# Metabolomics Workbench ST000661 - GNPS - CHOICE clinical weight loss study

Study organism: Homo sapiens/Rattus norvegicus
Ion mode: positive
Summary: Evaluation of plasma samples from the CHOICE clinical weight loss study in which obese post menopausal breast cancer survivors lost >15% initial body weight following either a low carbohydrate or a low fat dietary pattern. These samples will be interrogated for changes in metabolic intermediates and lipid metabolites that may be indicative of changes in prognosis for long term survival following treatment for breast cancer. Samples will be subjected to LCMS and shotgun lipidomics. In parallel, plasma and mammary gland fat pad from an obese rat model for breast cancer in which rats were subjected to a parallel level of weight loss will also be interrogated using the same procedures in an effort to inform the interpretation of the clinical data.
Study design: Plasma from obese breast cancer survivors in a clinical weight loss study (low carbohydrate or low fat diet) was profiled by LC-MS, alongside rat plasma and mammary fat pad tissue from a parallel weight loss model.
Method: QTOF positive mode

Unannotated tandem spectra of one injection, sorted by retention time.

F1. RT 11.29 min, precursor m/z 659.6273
mass=659.6348 int=100.0; mass=369.3663 int=82.0; mass=291.2891 int=23.5; mass=121.1030 int=6.1; mass=109.1058 int=11.5

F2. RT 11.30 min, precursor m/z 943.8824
mass=943.8753 int=100.0; mass=939.8358 int=8.5; mass=926.9056 int=7.7; mass=926.8552 int=15.4; mass=670.6286 int=8.5; mass=661.5951 int=9.8; mass=648.6385 int=15.5; mass=647.6512 int=3.9; mass=646.6232 int=35.1; mass=645.6158 int=18.0; mass=644.6025 int=10.3; mass=643.6119 int=3.8; mass=599.5187 int=8.1; mass=578.5140 int=6.1

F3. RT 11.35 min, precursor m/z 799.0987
mass=799.1022 int=15.1; mass=781.0859 int=2.1; mass=605.0753 int=30.6; mass=587.0597 int=6.2; mass=411.0465 int=100.0; mass=393.0356 int=2.7; mass=217.0177 int=51.6

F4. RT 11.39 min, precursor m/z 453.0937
mass=453.0925 int=36.0; mass=259.0655 int=100.0; mass=217.0179 int=30.8

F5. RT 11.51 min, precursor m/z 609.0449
mass=609.0479 int=22.0; mass=393.0357 int=100.0; mass=350.9889 int=3.7; mass=306.9229 int=2.0; mass=217.0178 int=10.2

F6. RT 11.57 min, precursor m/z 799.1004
mass=799.1042 int=14.3; mass=781.0811 int=2.1; mass=605.0740 int=31.0; mass=587.0592 int=6.6; mass=411.0469 int=100.0; mass=393.0367 int=2.7; mass=217.0178 int=56.1

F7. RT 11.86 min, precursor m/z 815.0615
mass=815.0681 int=47.4; mass=797.0560 int=71.5; mass=621.0393 int=96.0; mass=603.0283 int=100.0; mass=445.0218 int=4.8; mass=427.0111 int=57.2; mass=324.9085 int=4.7; mass=232.9870 int=2.6

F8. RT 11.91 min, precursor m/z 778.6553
mass=778.6567 int=70.0; mass=776.1858 int=2.0; mass=761.6281 int=14.9; mass=743.6216 int=100.0; mass=725.6089 int=8.3; mass=719.4732 int=4.1; mass=491.3396 int=6.7; mass=489.3257 int=3.9; mass=473.3292 int=30.9; mass=461.2944 int=7.5; mass=237.0396 int=2.6; mass=221.0471 int=20.8; mass=209.0107 int=2.9; mass=193.0160 int=3.8

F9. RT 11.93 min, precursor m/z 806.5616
mass=806.5676 int=100.0; mass=804.0403 int=0.6; mass=804.0139 int=0.7; mass=788.5920 int=0.6; mass=747.4936 int=2.5; mass=746.4861 int=0.8; mass=743.4554 int=10.8; mass=721.4733 int=8.6; mass=623.4942 int=2.8; mass=601.5139 int=0.6; mass=451.2177 int=0.9; mass=184.0738 int=13.8

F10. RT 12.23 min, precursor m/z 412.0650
mass=218.0216 int=100.0; mass=217.0177 int=96.8

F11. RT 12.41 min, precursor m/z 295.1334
mass=295.1369 int=3.4; mass=237.0832 int=100.0; mass=195.0359 int=84.4; mass=134.9795 int=5.9; mass=116.9685 int=54.3

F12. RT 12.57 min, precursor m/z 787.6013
mass=787.6028 int=100.0; mass=785.1028 int=0.9; mass=727.4850 int=1.4; mass=207.9976 int=0.8; mass=185.0767 int=2.4; mass=184.0733 int=18.2
